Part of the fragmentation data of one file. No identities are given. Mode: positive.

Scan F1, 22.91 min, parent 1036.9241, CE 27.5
MZ:102.1275 rel:999
MZ:103.1307 rel:26

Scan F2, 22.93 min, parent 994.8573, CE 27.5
MZ:88.0756 rel:752
MZ:88.1118 rel:999
MZ:98.3412 rel:803
MZ:98.3474 rel:542

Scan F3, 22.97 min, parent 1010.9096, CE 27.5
MZ:74.0963 rel:22
MZ:102.1275 rel:999
MZ:103.1309 rel:21

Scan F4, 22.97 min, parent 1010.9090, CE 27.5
MZ:102.1275 rel:999
MZ:103.1305 rel:25

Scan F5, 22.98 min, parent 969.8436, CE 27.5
MZ:74.0963 rel:233
MZ:82.9447 rel:200
MZ:88.0754 rel:520
MZ:88.1118 rel:999

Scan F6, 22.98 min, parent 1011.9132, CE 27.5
MZ:102.1275 rel:999
MZ:103.1308 rel:113

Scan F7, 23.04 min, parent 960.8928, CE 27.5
MZ:102.1275 rel:999
MZ:103.1309 rel:22

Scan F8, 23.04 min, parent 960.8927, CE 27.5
MZ:102.1275 rel:999
MZ:103.1308 rel:20

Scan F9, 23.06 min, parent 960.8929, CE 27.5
MZ:102.1275 rel:999

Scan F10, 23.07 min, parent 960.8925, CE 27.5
MZ:102.1275 rel:999

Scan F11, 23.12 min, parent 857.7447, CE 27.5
MZ:67.0541 rel:550
MZ:69.0698 rel:568
MZ:71.0854 rel:620
MZ:81.0697 rel:999
MZ:83.0853 rel:443
MZ:85.1009 rel:490
MZ:95.0853 rel:965
MZ:97.1009 rel:458
MZ:600.5013 rel:484
MZ:857.7411 rel:729

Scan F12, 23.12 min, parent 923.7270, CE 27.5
MZ:67.0543 rel:669
MZ:69.0698 rel:494
MZ:71.0854 rel:437
MZ:79.0539 rel:325
MZ:81.0697 rel:904
MZ:83.0854 rel:446
MZ:88.1120 rel:355
MZ:90.9764 rel:313
MZ:91.0541 rel:425
MZ:93.0698 rel:465
MZ:95.0854 rel:999
MZ:97.1010 rel:295
MZ:107.0853 rel:278
MZ:109.1011 rel:484
MZ:119.0857 rel:374
MZ:121.1011 rel:327
MZ:131.0850 rel:326
MZ:577.5151 rel:261
MZ:578.5179 rel:272
MZ:855.7366 rel:557

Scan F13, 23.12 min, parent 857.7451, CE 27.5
MZ:67.0542 rel:578
MZ:68.9544 rel:435
MZ:69.0698 rel:607
MZ:71.0854 rel:937
MZ:81.0697 rel:920
MZ:83.0853 rel:702
MZ:85.1009 rel:557
MZ:95.0854 rel:999
MZ:109.1007 rel:576
MZ:857.7487 rel:891

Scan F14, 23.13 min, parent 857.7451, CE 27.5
MZ:67.0541 rel:633
MZ:69.0698 rel:595
MZ:71.0855 rel:854
MZ:81.0697 rel:790
MZ:85.1009 rel:577
MZ:95.0851 rel:999

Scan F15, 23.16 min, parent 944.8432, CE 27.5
MZ:70.2258 rel:819
MZ:86.0960 rel:737
MZ:88.1118 rel:999

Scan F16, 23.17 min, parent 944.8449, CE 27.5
MZ:100.1213 rel:807
MZ:348.4020 rel:869
MZ:452.4408 rel:940
MZ:780.6656 rel:999
MZ:847.7029 rel:960
MZ:848.0027 rel:973

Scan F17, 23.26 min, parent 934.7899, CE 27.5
MZ:74.0962 rel:41
MZ:102.1275 rel:999

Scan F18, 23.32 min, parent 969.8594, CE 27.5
MZ:81.0698 rel:318
MZ:95.0855 rel:380
MZ:98.3426 rel:300
MZ:102.1274 rel:999

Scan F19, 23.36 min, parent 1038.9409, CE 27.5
MZ:102.1275 rel:999
MZ:103.1307 rel:23

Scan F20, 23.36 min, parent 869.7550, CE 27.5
MZ:67.0542 rel:653
MZ:69.0697 rel:529
MZ:71.0854 rel:614
MZ:81.0696 rel:794
MZ:83.0853 rel:482
MZ:85.1009 rel:462
MZ:95.0853 rel:999
MZ:97.1009 rel:470
MZ:109.1009 rel:539
MZ:184.0731 rel:572
MZ:264.2685 rel:864
MZ:869.7458 rel:514

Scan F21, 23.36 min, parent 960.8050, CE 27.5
MZ:74.0962 rel:40
MZ:102.1275 rel:999

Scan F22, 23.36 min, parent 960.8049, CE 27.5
MZ:74.0963 rel:40
MZ:102.1275 rel:999

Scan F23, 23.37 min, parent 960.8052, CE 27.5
MZ:74.0963 rel:34
MZ:102.1275 rel:999

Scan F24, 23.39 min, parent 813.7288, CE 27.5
MZ:57.0701 rel:46
MZ:60.0808 rel:29
MZ:69.0698 rel:21
MZ:71.0854 rel:42
MZ:85.1009 rel:27
MZ:86.0962 rel:118
MZ:124.9996 rel:55
MZ:184.0730 rel:999
MZ:185.0763 rel:32
MZ:813.7227 rel:42

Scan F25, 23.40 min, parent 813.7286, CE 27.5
MZ:57.0700 rel:39
MZ:71.0854 rel:28
MZ:86.0962 rel:117
MZ:124.9994 rel:53
MZ:184.0730 rel:999
MZ:185.0759 rel:21
MZ:813.7354 rel:43

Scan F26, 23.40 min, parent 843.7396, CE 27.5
MZ:67.0542 rel:483
MZ:69.0699 rel:584
MZ:71.0855 rel:999
MZ:81.0697 rel:637
MZ:83.0854 rel:541
MZ:85.1011 rel:611
MZ:95.0853 rel:808
MZ:97.1010 rel:521
MZ:109.1010 rel:435
MZ:184.0732 rel:825

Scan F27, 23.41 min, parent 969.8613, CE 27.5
MZ:81.0696 rel:616
MZ:102.1275 rel:999

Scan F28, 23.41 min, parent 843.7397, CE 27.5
MZ:67.0544 rel:519
MZ:69.0699 rel:537
MZ:71.0855 rel:999
MZ:81.0697 rel:703
MZ:83.0853 rel:656
MZ:85.1010 rel:793
MZ:95.0854 rel:774
MZ:97.1009 rel:473
MZ:109.1011 rel:460
MZ:184.0731 rel:800
MZ:843.7272 rel:268

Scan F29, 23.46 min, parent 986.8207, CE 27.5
MZ:74.0963 rel:26
MZ:88.1118 rel:27
MZ:102.1275 rel:999

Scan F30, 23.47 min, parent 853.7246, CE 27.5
MZ:69.0698 rel:530
MZ:71.0853 rel:681
MZ:81.0697 rel:800
MZ:83.0853 rel:597
MZ:95.0854 rel:999
MZ:97.1009 rel:453
MZ:109.1009 rel:456
MZ:579.5245 rel:568
MZ:580.5328 rel:856

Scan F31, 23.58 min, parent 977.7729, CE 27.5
MZ:81.0695 rel:265
MZ:88.0755 rel:252
MZ:88.1119 rel:502
MZ:90.9763 rel:317
MZ:102.1274 rel:356
MZ:909.7854 rel:999
MZ:910.7794 rel:252

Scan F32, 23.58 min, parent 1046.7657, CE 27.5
MZ:910.7888 rel:999

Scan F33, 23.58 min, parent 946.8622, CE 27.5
MZ:69.0696 rel:459
MZ:81.0697 rel:999
MZ:88.1118 rel:578
MZ:93.0696 rel:473
MZ:95.0853 rel:743
MZ:446.3431 rel:441

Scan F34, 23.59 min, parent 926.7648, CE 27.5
MZ:67.0543 rel:701
MZ:69.0699 rel:557
MZ:71.0853 rel:388
MZ:79.0541 rel:474
MZ:81.0697 rel:800
MZ:83.0852 rel:402
MZ:91.0540 rel:581
MZ:93.0697 rel:409
MZ:95.0854 rel:999
MZ:105.0696 rel:309
MZ:107.0853 rel:310
MZ:109.1011 rel:577
MZ:119.0855 rel:487
MZ:121.1008 rel:456
MZ:131.0853 rel:261
MZ:133.1010 rel:348
MZ:135.1165 rel:310
MZ:203.1792 rel:389
MZ:339.2886 rel:336
MZ:605.5475 rel:460
MZ:627.5292 rel:266

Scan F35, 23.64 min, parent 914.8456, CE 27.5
MZ:67.0542 rel:271
MZ:69.0698 rel:501
MZ:71.0855 rel:999
MZ:80.9477 rel:494
MZ:81.0697 rel:477
MZ:83.0853 rel:338
MZ:85.1011 rel:723
MZ:95.0853 rel:388
MZ:97.1010 rel:325
MZ:564.5417 rel:308
MZ:565.5472 rel:342

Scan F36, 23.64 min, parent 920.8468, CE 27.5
MZ:67.0542 rel:777
MZ:81.0698 rel:999
MZ:88.1119 rel:671
MZ:95.0853 rel:902
MZ:97.1009 rel:515
MZ:575.4958 rel:634

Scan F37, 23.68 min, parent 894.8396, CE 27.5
MZ:81.0697 rel:584
MZ:95.0854 rel:590
MZ:98.3456 rel:999
MZ:184.0733 rel:478

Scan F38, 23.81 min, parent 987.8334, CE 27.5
MZ:74.0962 rel:162
MZ:81.0696 rel:52
MZ:95.0852 rel:57
MZ:102.1274 rel:999
MZ:987.8253 rel:54

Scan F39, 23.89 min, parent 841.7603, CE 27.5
MZ:65.9202 rel:347
MZ:69.0697 rel:579
MZ:71.0854 rel:430
MZ:75.9178 rel:512
MZ:83.0852 rel:385
MZ:85.1009 rel:350
MZ:97.1009 rel:264
MZ:184.0732 rel:525
MZ:342.7112 rel:538
MZ:354.8666 rel:470
MZ:387.0706 rel:370
MZ:513.1718 rel:397
MZ:525.9193 rel:468
MZ:541.4517 rel:518
MZ:588.2215 rel:404
MZ:790.8199 rel:453
MZ:841.7582 rel:999

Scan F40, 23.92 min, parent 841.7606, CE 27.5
MZ:69.0699 rel:465
MZ:71.0853 rel:718
MZ:83.0854 rel:384
MZ:85.1012 rel:999
MZ:97.1006 rel:265
MZ:184.0731 rel:440
MZ:208.8017 rel:456
MZ:236.8273 rel:596
MZ:505.8109 rel:494
MZ:818.8946 rel:521
MZ:841.7542 rel:893

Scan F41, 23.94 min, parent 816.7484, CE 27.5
MZ:57.0700 rel:45
MZ:60.0808 rel:30
MZ:71.0855 rel:38
MZ:85.1008 rel:30
MZ:86.0962 rel:127
MZ:124.9997 rel:46
MZ:184.0731 rel:999
MZ:185.0765 rel:131
MZ:816.7503 rel:42

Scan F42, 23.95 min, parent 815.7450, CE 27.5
MZ:57.0700 rel:36
MZ:60.0809 rel:28
MZ:71.0854 rel:21
MZ:85.1009 rel:23
MZ:86.0963 rel:111
MZ:124.9995 rel:54
MZ:184.0731 rel:999
MZ:185.0765 rel:23
MZ:815.7424 rel:28

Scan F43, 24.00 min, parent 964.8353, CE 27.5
MZ:67.0541 rel:482
MZ:69.0699 rel:707
MZ:71.0855 rel:641
MZ:81.0696 rel:999
MZ:83.0854 rel:707
MZ:85.1010 rel:662
MZ:95.0853 rel:918
MZ:97.1012 rel:759
MZ:102.1273 rel:854
MZ:109.1008 rel:451
MZ:964.8326 rel:665

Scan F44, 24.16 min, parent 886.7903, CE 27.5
MZ:95.0854 rel:999
MZ:886.7779 rel:802

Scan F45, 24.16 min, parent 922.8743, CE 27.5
MZ:67.0544 rel:618
MZ:69.0697 rel:353
MZ:71.0855 rel:492
MZ:79.0540 rel:435
MZ:81.0698 rel:941
MZ:83.0851 rel:352
MZ:93.0696 rel:402
MZ:95.0851 rel:999
MZ:109.1010 rel:485
MZ:121.1008 rel:352
MZ:184.0722 rel:339
MZ:577.5126 rel:332

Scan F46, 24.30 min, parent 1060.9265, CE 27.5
MZ:79.0541 rel:398
MZ:81.0698 rel:740
MZ:83.0853 rel:540
MZ:85.1009 rel:454
MZ:91.0541 rel:559
MZ:95.0853 rel:999
MZ:97.1010 rel:568
MZ:105.0698 rel:538
MZ:119.0853 rel:528
MZ:121.1009 rel:483
MZ:203.1792 rel:465

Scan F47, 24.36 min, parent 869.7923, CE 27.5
MZ:71.0853 rel:999

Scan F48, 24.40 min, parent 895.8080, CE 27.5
MZ:71.0853 rel:655
MZ:74.0963 rel:999
MZ:81.0695 rel:545
MZ:95.0853 rel:570

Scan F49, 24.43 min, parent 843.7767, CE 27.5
MZ:71.0854 rel:320
MZ:98.3429 rel:338
MZ:184.0730 rel:999
MZ:843.7662 rel:324

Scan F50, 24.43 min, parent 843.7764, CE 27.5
MZ:98.3434 rel:369
MZ:184.0730 rel:999

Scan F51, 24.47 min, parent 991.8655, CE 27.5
MZ:69.0699 rel:430
MZ:71.0854 rel:432
MZ:74.0963 rel:861
MZ:81.0697 rel:809
MZ:83.0853 rel:487
MZ:95.0853 rel:791
MZ:97.1011 rel:455
MZ:102.1275 rel:999
MZ:991.8560 rel:939
